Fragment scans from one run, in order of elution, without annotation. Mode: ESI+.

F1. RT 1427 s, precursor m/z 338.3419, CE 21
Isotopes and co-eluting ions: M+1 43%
61.9083  18
76.3569  17
81.7853  16
82.3256  13
115.3777  18
126.5830  15
140.3759  14
145.3068  14
164.2343  15
169.7037  17
180.1305  16
226.3541  15
338.3417  100

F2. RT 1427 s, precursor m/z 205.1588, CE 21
149.0235  31
153.1039  8
160.0592  11
160.1811  8
205.1590  100

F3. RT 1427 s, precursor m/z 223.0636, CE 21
179.8709  16
203.0851  70
223.0636  100

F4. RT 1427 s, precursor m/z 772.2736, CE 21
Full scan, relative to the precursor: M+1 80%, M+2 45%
203.0855  100
295.1038  30
449.4781  20
555.9922  20
598.9508  18
772.2692  38

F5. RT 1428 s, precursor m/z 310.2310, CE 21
125.1075  23
207.1867  43
215.2493  16
310.2311  100

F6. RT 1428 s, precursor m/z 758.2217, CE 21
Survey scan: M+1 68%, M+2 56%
123.0510  3
149.0448  9
167.0555  7
184.0736  10
221.0841  7
239.0954  9
281.0511  15
295.1010  3
299.0618  35
341.0186  6
344.9766  3
355.0697  15
359.0284  16
415.0371  8
429.0887  15
503.1054  15
651.8705  3
758.2212  100

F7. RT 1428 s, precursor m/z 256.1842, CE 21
194.0089  12
203.0852  9
256.1841  100

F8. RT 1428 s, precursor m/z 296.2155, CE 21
69.9657  7
90.9768  16
106.0139  6
125.1073  24
149.9922  6
158.2001  6
167.0612  6
177.8275  6
177.8388  6
202.0778  34
203.0818  6
207.1855  49
249.0873  6
296.2152  100

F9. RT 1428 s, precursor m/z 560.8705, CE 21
61.9933  20
89.0591  17
100.8519  19
119.8467  19
158.9643  28
190.9489  19
202.0778  100
204.2201  22
212.8214  21
401.8457  19
424.8957  29
560.8690  33

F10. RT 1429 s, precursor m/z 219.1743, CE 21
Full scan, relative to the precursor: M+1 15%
121.9878  6
126.1479  6
174.1634  6
178.9844  7
202.0777  32
203.0852  10
219.1743  100

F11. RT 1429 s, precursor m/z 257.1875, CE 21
67.0819  8
80.0254  7
195.0121  10
202.0776  54
257.1877  100

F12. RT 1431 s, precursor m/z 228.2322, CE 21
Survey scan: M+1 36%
203.0851  63
228.2321  100

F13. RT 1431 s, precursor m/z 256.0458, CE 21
73.0578  6
75.9993  6
194.0095  58
203.0850  64
256.0461  100

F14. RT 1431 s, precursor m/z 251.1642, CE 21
98.9843  29
140.8445  21
172.1733  18
223.0764  19
251.1640  100

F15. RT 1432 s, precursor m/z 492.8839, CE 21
70.9079  16
72.0433  18
89.0010  19
102.1276  100
158.9641  59
418.9239  16
492.8846  22

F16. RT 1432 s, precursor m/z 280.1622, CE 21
147.9881  100
165.8305  97
248.8844  98

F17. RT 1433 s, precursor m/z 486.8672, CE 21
85.9966  80
126.0134  91
161.0990  83
287.2007  92
423.9474  100

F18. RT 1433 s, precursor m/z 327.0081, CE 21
80.1123  84
133.0862  95
172.8847  100
280.1752  96

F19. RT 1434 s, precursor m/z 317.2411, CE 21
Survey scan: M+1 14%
55.0583  28
81.9737  26
102.1278  100
264.8748  26

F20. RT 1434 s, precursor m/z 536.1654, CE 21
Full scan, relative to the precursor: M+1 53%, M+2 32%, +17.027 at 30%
84.9882  28
93.9587  27
94.9696  29
107.9901  31
108.0404  30
174.0656  27
241.2900  34
281.0508  47
286.7024  31
287.0140  28
299.0612  42
536.1641  100

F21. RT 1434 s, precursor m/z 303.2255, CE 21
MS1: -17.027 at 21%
102.1278  100
105.9170  43
107.8473  40
236.2759  44
265.3325  45

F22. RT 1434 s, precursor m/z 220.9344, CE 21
53.0436  44
53.9078  47
90.9768  100
105.1126  46

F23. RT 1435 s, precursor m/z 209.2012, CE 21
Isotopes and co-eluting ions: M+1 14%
60.9812  2
61.9426  2
79.9551  2
85.1092  2
149.0232  2
155.8331  2
202.0957  2
209.2011  100

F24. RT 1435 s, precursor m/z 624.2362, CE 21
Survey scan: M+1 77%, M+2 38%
95.0735  18
110.8692  20
203.0859  100
369.1216  19
382.2914  20
397.3800  18
579.5642  22
613.3674  22
624.2352  54

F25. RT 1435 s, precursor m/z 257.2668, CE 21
139.0838  7
203.0850  51
207.2443  8
243.9876  9
257.2665  100

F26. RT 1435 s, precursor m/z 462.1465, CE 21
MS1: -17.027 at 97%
54.9506  100
81.0913  87
339.9078  92
374.2280  86

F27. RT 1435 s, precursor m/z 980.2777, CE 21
124.8823  87
172.1257  91
268.7365  87
313.0381  99
597.2378  90
757.2518  98
773.6277  99
893.2659  100
980.2811  97

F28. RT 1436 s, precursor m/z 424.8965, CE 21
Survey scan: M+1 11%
52.9550  17
75.0988  16
98.0392  17
113.0606  20
120.1328  18
158.9639  100
203.0858  88
212.9517  21
262.1554  19
288.9211  27
310.1166  18
424.8972  33

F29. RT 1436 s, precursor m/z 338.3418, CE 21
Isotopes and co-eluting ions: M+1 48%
62.9809  11
71.9636  11
80.0240  10
145.9121  10
237.7862  10
274.1975  10
275.2391  10
338.3420  100

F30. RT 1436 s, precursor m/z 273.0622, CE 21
63.9683  22
82.0924  22
203.0854  100
203.2208  24
246.1361  21

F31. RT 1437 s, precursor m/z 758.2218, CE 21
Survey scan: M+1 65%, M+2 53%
149.0448  5
167.0552  4
221.0840  6
225.0429  3
239.0950  5
270.2207  2
281.0515  9
299.0619  28
341.0169  5
355.0677  6
359.0284  19
415.0358  17
429.0881  9
503.1070  8
758.2214  100

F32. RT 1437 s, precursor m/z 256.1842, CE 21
67.9261  2
75.1018  2
83.1076  2
93.1212  2
155.9196  2
158.0472  1
194.0093  15
256.1841  100

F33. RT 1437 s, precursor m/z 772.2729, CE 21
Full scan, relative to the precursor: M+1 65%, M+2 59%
81.0424  85
122.9700  94
206.8737  100
356.4106  96

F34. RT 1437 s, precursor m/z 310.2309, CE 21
78.0712  19
207.1854  57
221.0989  19
310.2310  100

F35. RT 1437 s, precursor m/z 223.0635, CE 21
51.0620  20
76.9610  18
83.1067  20
84.1116  19
94.0533  19
149.0236  22
186.8125  18
223.0636  100

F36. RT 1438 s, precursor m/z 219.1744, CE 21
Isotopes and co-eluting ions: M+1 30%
64.9896  7
72.0460  7
124.9604  6
125.1430  7
150.0487  6
209.2396  6
219.1747  100

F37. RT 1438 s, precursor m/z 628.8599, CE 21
70.0760  79
188.0017  86
199.8891  78
410.0820  100

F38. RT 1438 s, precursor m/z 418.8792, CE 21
63.8901  87
93.9991  89
94.9864  91
149.0233  100
179.7852  87

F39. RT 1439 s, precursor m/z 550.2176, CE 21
108.0810  77
197.8852  100
216.2120  89
429.8452  87
542.5724  94

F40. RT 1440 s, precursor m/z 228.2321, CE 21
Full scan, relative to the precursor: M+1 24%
77.9193  8
125.9772  7
130.8419  8
220.7954  7
224.7748  7
228.2321  100

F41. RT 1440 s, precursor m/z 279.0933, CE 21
68.0046  11
80.9479  21
149.0233  100
160.8493  11
167.0340  40
251.0705  21
279.0931  87

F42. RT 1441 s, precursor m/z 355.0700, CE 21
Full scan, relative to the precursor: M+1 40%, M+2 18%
73.0468  16
202.0778  53
285.0097  16
304.0929  8
342.7689  9
355.0706  100

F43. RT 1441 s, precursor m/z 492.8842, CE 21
102.1276  100
140.0886  16
158.9641  54
202.0778  95
220.9341  20
288.9210  21
356.9112  20
379.2699  18
416.2757  16
492.8843  28

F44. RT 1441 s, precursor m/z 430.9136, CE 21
89.8877  18
92.1189  16
98.9842  16
158.9643  45
202.0774  100
203.0843  16

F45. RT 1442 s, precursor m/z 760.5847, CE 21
184.0732  94
202.0780  38
221.0846  11
225.0434  9
281.0508  17
282.0525  13
299.0610  36
300.0636  20
301.0597  16
355.0712  10
356.0706  9
357.0686  12
359.0287  13
361.0251  11
415.0377  8
431.0889  12
505.1045  15
760.5852  100

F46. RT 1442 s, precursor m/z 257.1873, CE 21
82.9162  8
89.0470  8
92.1195  8
97.9270  9
202.0775  53
204.0696  8
257.1877  100

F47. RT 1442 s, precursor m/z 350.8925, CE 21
90.9767  20
202.0779  100
203.0857  18
350.8914  28

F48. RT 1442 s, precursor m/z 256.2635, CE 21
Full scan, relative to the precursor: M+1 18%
51.9436  1
60.0419  1
69.9847  1
82.1175  1
88.9531  2
146.9045  1
194.0092  14
202.0779  7
234.1156  1
242.9989  1
256.2633  100

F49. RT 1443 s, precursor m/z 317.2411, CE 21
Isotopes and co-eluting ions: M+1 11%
60.9984  30
102.1278  100
112.8904  30
136.0808  28
184.8751  29
280.0138  30
299.1626  43

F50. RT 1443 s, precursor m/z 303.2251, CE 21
102.1278  34
134.0712  18
202.0777  100
203.0857  30

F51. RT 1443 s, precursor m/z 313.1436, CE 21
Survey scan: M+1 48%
82.9267  13
139.0572  14
159.0012  14
202.0777  100
254.0961  16
274.2431  17
299.0617  22

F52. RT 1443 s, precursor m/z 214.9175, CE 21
82.0272  20
140.0494  19
154.1591  35
197.9114  21
202.0779  100
205.1349  19
214.9179  27

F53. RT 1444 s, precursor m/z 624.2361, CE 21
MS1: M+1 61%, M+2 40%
119.9890  9
176.8140  10
203.0850  100
221.0845  23
239.0952  27
295.1030  22
307.1151  9
369.1213  15
389.8630  10
514.5175  10
568.3295  12
624.2375  15

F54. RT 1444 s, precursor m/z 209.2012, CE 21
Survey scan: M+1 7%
49.0179  2
77.9760  2
120.1241  2
120.1294  2
149.0228  3
162.8291  2
162.9964  2
209.2012  100

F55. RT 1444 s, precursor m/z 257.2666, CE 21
86.0431  8
119.1297  8
257.2668  100

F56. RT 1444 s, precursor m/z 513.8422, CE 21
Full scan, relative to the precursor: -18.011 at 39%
88.0765  88
207.8275  82
377.3366  90
485.7457  100

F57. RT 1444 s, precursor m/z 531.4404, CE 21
68.0721  94
94.1213  88
158.9552  97
347.6823  81
372.8532  100
393.8835  95
439.8503  99

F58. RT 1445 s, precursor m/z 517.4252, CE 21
164.8790  75
283.9236  100
288.1555  79
327.3318  82
452.3124  91
493.8047  90

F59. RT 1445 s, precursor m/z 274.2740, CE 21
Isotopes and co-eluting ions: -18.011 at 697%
203.2470  18
262.1269  16
274.2742  100

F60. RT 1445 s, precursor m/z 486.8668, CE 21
55.0207  100
59.7116  91
85.6381  85
87.7231  91
89.3667  91
95.7647  84
97.7914  88
187.5408  98
389.9677  100

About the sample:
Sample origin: Homo sapiens; human cytomegalovirus
Acquired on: Thermo Orbitrap Exploris 240
Preparation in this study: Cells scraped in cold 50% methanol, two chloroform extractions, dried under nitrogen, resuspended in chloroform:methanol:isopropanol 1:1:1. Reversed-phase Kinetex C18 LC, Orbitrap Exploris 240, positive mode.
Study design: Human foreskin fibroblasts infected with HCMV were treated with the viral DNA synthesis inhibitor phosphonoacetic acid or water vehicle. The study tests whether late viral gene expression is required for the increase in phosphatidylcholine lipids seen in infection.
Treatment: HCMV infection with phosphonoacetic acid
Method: positive mode, reversed phase C18
Material: cultured primary fibroblast cells
Dose: 100 ug/mL
Strain: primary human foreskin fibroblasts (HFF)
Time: 72 hours post infection
Title: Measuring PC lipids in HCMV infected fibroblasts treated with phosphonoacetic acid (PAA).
